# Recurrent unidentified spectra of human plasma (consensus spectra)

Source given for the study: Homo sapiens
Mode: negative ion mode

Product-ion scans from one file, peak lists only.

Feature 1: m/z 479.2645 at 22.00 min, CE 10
mz:112.9852 int:1 / mz:479.2639 int:100

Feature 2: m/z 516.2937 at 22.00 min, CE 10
mz:448.3059 int:3 / mz:470.2877 int:1 / mz:516.2934 int:100

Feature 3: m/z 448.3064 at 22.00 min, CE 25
mz:74.0248 int:4 / mz:448.3061 int:100

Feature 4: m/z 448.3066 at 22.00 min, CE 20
mz:74.0248 int:1 / mz:448.3062 int:100

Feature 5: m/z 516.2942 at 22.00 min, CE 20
mz:113.0243 int:2 / mz:319.2277 int:2 / mz:341.2695 int:3 / mz:448.3064 int:62 / mz:449.3098 int:20 / mz:470.2883 int:18 / mz:471.2917 int:6 / mz:516.2939 int:100

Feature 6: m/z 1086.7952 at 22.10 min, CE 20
mz:279.2332 int:5 / mz:329.2334 int:100 / mz:330.2369 int:8

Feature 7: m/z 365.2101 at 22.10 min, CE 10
mz:329.2331 int:100 / mz:330.2366 int:17

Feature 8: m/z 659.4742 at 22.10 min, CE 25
mz:168.0428 int:4 / mz:329.2330 int:100 / mz:330.2365 int:10

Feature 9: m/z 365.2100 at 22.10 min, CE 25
mz:321.2068 int:4 / mz:329.2330 int:100 / mz:330.2365 int:17

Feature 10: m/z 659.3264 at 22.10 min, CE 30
mz:78.9596 int:19 / mz:85.0299 int:4 / mz:96.9604 int:4 / mz:99.0090 int:3 / mz:112.9858 int:4 / mz:113.0249 int:28 / mz:154.9961 int:3 / mz:168.0434 int:79 / mz:187.1342 int:4 / mz:197.0070 int:10 / mz:280.1156 int:14 / mz:281.1236 int:3 / mz:329.2331 int:5 / mz:448.3067 int:11 / mz:449.3099 int:3 / mz:461.3119 int:8 / mz:481.2773 int:3 / mz:483.2937 int:17 / mz:502.2253 int:4 / mz:659.3255 int:100

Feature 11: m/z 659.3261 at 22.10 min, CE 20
mz:61.9885 int:1 / mz:112.9857 int:3 / mz:116.9282 int:1 / mz:168.0430 int:1 / mz:243.0329 int:1 / mz:280.1156 int:10 / mz:281.1241 int:4 / mz:329.2330 int:3 / mz:448.3071 int:1 / mz:659.3253 int:100

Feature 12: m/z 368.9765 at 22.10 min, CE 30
mz:118.9923 int:20 / mz:164.9270 int:4 / mz:168.9891 int:100 / mz:218.9859 int:12 / mz:368.9763 int:17

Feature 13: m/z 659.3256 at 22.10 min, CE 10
mz:112.9848 int:2 / mz:280.1151 int:1 / mz:329.2326 int:3 / mz:659.3247 int:100

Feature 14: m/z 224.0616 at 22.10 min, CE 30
mz:96.9600 int:100 / mz:224.0616 int:52

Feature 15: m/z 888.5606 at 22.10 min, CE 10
mz:327.2170 int:4 / mz:329.2327 int:100 / mz:330.2361 int:6 / mz:544.3036 int:9 / mz:888.5600 int:15

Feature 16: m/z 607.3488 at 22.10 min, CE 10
mz:112.9844 int:1 / mz:607.3480 int:100

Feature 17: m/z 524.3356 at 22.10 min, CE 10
mz:299.2585 int:1 / mz:524.3349 int:100

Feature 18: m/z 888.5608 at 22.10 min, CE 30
mz:319.2274 int:6 / mz:329.2329 int:100 / mz:330.2364 int:8

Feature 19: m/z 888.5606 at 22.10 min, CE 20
mz:329.2330 int:100 / mz:330.2363 int:9 / mz:544.3039 int:7

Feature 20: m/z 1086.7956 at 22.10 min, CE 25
mz:279.2327 int:8 / mz:329.2330 int:100 / mz:330.2364 int:7

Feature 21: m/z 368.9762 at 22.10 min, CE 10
mz:168.9888 int:7 / mz:218.9856 int:3 / mz:232.9142 int:1 / mz:368.9759 int:100

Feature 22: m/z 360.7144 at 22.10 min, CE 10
mz:157.0112 int:3 / mz:172.0874 int:1 / mz:174.9552 int:1 / mz:224.9989 int:2 / mz:225.0739 int:3 / mz:291.8832 int:2 / mz:292.9865 int:2 / mz:325.2013 int:1 / mz:360.7141 int:100

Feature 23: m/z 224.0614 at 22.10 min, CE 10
mz:223.1340 int:1 / mz:223.1700 int:1 / mz:224.0613 int:100

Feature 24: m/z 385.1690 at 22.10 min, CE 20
mz:112.9857 int:1 / mz:385.1687 int:100

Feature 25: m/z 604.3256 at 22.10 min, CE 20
mz:319.2283 int:21 / mz:320.2311 int:3 / mz:428.2478 int:4 / mz:544.3041 int:100 / mz:545.3076 int:22

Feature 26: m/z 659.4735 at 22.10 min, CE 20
mz:168.0434 int:6 / mz:329.2334 int:100 / mz:330.2369 int:14

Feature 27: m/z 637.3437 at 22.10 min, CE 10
mz:112.9851 int:1 / mz:637.3429 int:100

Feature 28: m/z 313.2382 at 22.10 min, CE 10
mz:268.9826 int:1 / mz:313.2379 int:100

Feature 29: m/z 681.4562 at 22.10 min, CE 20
mz:329.2332 int:56 / mz:330.2366 int:6 / mz:351.2152 int:100 / mz:352.2188 int:10 / mz:681.4549 int:6

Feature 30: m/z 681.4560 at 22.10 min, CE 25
mz:329.2332 int:54 / mz:330.2367 int:6 / mz:351.2152 int:100 / mz:352.2187 int:11

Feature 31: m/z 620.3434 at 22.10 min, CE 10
mz:444.3111 int:1 / mz:620.3428 int:100

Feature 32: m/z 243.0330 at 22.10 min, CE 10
mz:79.9570 int:2 / mz:163.0760 int:2 / mz:174.9557 int:7 / mz:198.1495 int:1 / mz:243.0329 int:100

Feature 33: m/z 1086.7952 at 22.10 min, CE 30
mz:255.2334 int:4 / mz:279.2334 int:12 / mz:329.2336 int:100 / mz:330.2371 int:8

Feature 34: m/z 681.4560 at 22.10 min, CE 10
mz:329.2331 int:39 / mz:330.2366 int:4 / mz:351.2159 int:67 / mz:352.2196 int:6 / mz:681.4549 int:100

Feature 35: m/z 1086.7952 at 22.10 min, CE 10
mz:329.2334 int:100 / mz:330.2370 int:8 / mz:742.5383 int:4

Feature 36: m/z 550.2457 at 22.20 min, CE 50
mz:74.0253 int:5 / mz:96.9606 int:100 / mz:118.9425 int:7 / mz:550.2454 int:11

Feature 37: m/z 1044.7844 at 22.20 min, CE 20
mz:279.2331 int:5 / mz:287.2230 int:100 / mz:288.2265 int:8

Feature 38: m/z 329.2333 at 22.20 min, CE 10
mz:311.2229 int:1 / mz:329.2327 int:100

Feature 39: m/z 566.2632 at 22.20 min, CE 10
mz:390.2314 int:1 / mz:506.3240 int:1 / mz:566.2627 int:100

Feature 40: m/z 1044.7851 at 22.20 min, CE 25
mz:255.2327 int:3 / mz:279.2327 int:10 / mz:287.2226 int:100 / mz:288.2259 int:7

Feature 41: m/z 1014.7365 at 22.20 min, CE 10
mz:257.1756 int:100 / mz:258.1792 int:7

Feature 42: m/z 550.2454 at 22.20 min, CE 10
mz:481.2800 int:4 / mz:482.2831 int:1 / mz:550.2439 int:100

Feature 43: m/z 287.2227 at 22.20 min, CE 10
mz:241.1457 int:1 / mz:287.2224 int:100

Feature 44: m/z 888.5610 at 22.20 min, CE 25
mz:319.2276 int:4 / mz:329.2331 int:100 / mz:330.2365 int:7 / mz:544.3041 int:4

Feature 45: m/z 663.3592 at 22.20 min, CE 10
mz:487.3269 int:1 / mz:663.3585 int:100

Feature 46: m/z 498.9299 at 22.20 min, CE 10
mz:112.9847 int:1 / mz:362.8736 int:1 / mz:498.9294 int:100

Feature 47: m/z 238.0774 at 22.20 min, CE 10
mz:96.9599 int:1 / mz:102.9567 int:1 / mz:195.1021 int:1 / mz:195.1388 int:1 / mz:195.1753 int:25 / mz:238.0772 int:100

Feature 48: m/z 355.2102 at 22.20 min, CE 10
mz:287.2227 int:17 / mz:288.2260 int:3 / mz:309.2046 int:21 / mz:310.2080 int:3 / mz:355.2098 int:100

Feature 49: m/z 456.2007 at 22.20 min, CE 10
mz:456.2004 int:100

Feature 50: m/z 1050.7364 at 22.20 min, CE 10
mz:221.1546 int:3 / mz:236.1051 int:6 / mz:293.1755 int:100 / mz:294.1790 int:8 / mz:1050.7374 int:5

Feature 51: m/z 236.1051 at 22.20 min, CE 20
mz:177.0916 int:1 / mz:192.1153 int:15 / mz:218.0945 int:6 / mz:236.1048 int:100

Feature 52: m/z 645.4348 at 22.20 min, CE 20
mz:112.9851 int:7 / mz:189.0532 int:52 / mz:287.2224 int:73 / mz:288.2260 int:6 / mz:309.2046 int:43 / mz:335.2224 int:100 / mz:336.2257 int:11 / mz:339.1932 int:5 / mz:343.2280 int:7 / mz:357.2049 int:31 / mz:645.4333 int:26

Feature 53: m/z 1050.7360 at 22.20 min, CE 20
mz:71.0137 int:4 / mz:221.1545 int:36 / mz:236.1052 int:74 / mz:237.1085 int:5 / mz:293.1756 int:100 / mz:294.1792 int:9

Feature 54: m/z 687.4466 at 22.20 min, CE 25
mz:126.9045 int:3 / mz:167.0710 int:4 / mz:189.0530 int:20 / mz:195.1019 int:4 / mz:268.9827 int:12 / mz:309.2047 int:4 / mz:311.1685 int:8 / mz:311.2225 int:7 / mz:312.1719 int:6 / mz:317.2123 int:5 / mz:327.2172 int:7 / mz:329.2330 int:96 / mz:330.2368 int:8 / mz:335.2225 int:56 / mz:336.2256 int:7 / mz:351.2151 int:100 / mz:352.2185 int:10 / mz:357.2049 int:8 / mz:377.2328 int:24

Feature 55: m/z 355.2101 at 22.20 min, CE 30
mz:269.2122 int:4 / mz:287.2224 int:100 / mz:288.2260 int:16 / mz:307.1889 int:12 / mz:309.2046 int:20 / mz:310.2081 int:3

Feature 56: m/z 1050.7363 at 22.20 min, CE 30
mz:71.0137 int:4 / mz:220.1467 int:11 / mz:221.1545 int:70 / mz:222.1578 int:5 / mz:236.1051 int:100 / mz:237.1085 int:7 / mz:293.1757 int:13

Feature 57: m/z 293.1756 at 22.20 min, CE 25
mz:71.0138 int:5 / mz:220.1467 int:33 / mz:221.1544 int:97 / mz:222.1579 int:11 / mz:236.1051 int:100 / mz:237.1086 int:10 / mz:293.1765 int:4

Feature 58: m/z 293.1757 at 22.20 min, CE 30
mz:71.0138 int:5 / mz:192.1154 int:3 / mz:220.1467 int:44 / mz:221.1544 int:100 / mz:222.1579 int:11 / mz:236.1052 int:76 / mz:237.1086 int:8

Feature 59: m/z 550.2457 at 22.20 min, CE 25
mz:96.9604 int:1 / mz:113.0246 int:1 / mz:481.2803 int:2 / mz:482.2841 int:1 / mz:550.2450 int:100

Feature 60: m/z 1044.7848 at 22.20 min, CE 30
mz:255.2333 int:5 / mz:279.2333 int:14 / mz:287.2230 int:100 / mz:288.2265 int:8

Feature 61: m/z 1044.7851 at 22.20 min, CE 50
mz:113.0980 int:6 / mz:127.1136 int:5 / mz:143.1085 int:6 / mz:171.1034 int:4 / mz:201.1139 int:3 / mz:251.2023 int:5 / mz:255.2336 int:6 / mz:269.2129 int:27 / mz:279.2336 int:11 / mz:285.2077 int:14 / mz:287.2234 int:100 / mz:288.2269 int:8

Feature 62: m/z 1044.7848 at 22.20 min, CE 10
mz:287.2229 int:100 / mz:288.2264 int:7 / mz:742.5382 int:4

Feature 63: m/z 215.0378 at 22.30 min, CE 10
mz:79.9569 int:1 / mz:101.0603 int:1 / mz:125.8727 int:1 / mz:135.0810 int:2 / mz:215.0377 int:100
